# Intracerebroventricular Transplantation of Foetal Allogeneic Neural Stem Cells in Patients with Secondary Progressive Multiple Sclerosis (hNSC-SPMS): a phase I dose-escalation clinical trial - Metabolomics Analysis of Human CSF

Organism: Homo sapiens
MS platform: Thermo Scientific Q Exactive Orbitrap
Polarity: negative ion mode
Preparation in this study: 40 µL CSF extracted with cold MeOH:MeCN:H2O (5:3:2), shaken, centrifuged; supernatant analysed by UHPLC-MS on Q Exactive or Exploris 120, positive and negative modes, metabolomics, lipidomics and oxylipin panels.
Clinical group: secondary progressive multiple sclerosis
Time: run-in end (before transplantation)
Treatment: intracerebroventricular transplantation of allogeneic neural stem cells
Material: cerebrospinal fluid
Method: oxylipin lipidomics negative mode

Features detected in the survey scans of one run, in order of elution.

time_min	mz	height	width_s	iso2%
0.88	208.983	1.2e5	4	-
0.88	205.035	1.1e5	2	-
0.88	180.917	1.0e5	4	-
0.88	432.985	1.0e5	2	-
0.88	187.042	9.9e4	1	-
0.88	289.974	9.9e4	2	-
0.88	466.969	9.4e4	2	-
0.88	187.991	9.2e4	2	-
0.88	230.013	8.8e4	2	-
0.88	160.061	8.8e4	2	-
0.88	229.972	8.5e4	2	-
0.88	201.993	7.9e4	2	-
0.88	235.974	7.6e4	3	-
0.88	144.066	7.3e4	3	-
0.88	263.009	7.3e4	3	-
0.88	383.025	6.5e4	3	-
0.88	117.018	6.4e4	3	-
0.88	260.078	6.4e4	1	-
0.88	242.067	6.3e4	2	-
0.88	467.959	6.1e4	3	-
0.88	267.945	6.0e4	3	-
0.88	114.935	6.0e4	3	-
0.88	457.941	5.9e4	4	-
0.88	173.962	5.8e4	2	-
0.88	315.097	5.4e4	1	-
0.88	155.951	5.3e4	4	-
0.88	347.885	5.1e4	3	-
0.88	234.915	4.9e4	2	-
0.88	143.951	4.8e4	3	-
0.88	116.034	4.7e4	9	-
0.88	311.956	4.7e4	3	-
0.88	401.940	4.7e4	2	-
0.88	289.927	4.6e4	2	-
0.88	125.898	4.5e4	6	-
0.88	271.058	4.1e4	2	-
0.88	237.002	4.1e4	2	-
0.88	134.046	4.0e4	152	-
0.88	260.994	3.9e4	2	-
0.88	237.008	3.3e4	5	-
0.88	211.894	3.0e4	2	-
0.89	130.086	3.0e5	3	-
0.89	270.961	2.9e5	4	-
0.89	199.941	2.6e5	34	-
0.89	203.014	1.9e5	3	-
0.89	276.086	1.4e5	2	-
0.89	258.997	1.1e5	3	-
0.89	137.035	1.1e5	12	-
0.89	218.103	1.0e5	1	-
0.89	124.890	1.0e5	13	-
0.89	154.061	1.0e5	11	-
0.89	269.942	1.0e5	3	-
0.89	222.030	1.0e5	2	-
0.89	166.061	9.5e4	23	-
0.89	371.011	9.3e4	2	-
0.89	171.946	9.3e4	3	-
0.89	257.076	9.0e4	4	-
0.89	217.884	8.3e4	10	-
0.89	347.979	8.1e4	3	-
0.89	248.979	8.1e4	5	-
0.89	292.943	7.9e4	2	-
0.89	269.088	7.7e4	2	-
0.89	229.902	7.6e4	2	-
0.89	136.862	7.5e4	3	-
0.89	261.042	7.5e4	2	-
0.89	326.984	7.4e4	3	-
0.89	252.980	7.4e4	3	-
0.89	258.959	7.0e4	2	-
0.89	381.040	6.8e4	2	-
0.89	259.999	5.7e4	3	-
0.89	207.923	5.7e4	13	-
0.89	142.050	5.6e4	11	-
0.89	415.901	5.5e4	4	-
0.89	173.046	5.5e4	7	-
0.89	257.900	5.2e4	4	-
0.89	271.940	5.1e4	4	-
0.89	155.045	4.7e4	20	-
0.89	247.044	4.7e4	3	-
0.89	325.016	4.6e4	3	-
0.89	269.026	4.6e4	3	-
0.89	260.956	4.0e4	1	-
0.89	114.018	3.8e4	64	-
0.89	349.882	3.7e4	2	-
0.89	208.974	3.6e4	1	-
0.89	188.046	3.4e4	4	-
0.89	139.016	3.3e4	3	-
0.89	199.022	3.0e4	3	-
0.89	413.904	2.0e5	3	-
0.89	162.995	1.8e5	3	-
0.89	369.961	1.5e5	3	-
0.89	217.030	1.4e5	3	-
0.89	154.927	1.1e5	14	-
0.89	227.905	1.0e5	3	-
0.89	272.958	9.3e4	4	-
0.89	316.956	8.3e4	3	-
0.89	111.019	8.1e4	9	-
0.89	192.936	6.8e4	4	-
0.89	204.941	6.7e4	3	-
0.89	213.002	6.6e4	10	-
0.89	273.013	5.9e4	2	-
0.89	183.915	5.9e4	4	-
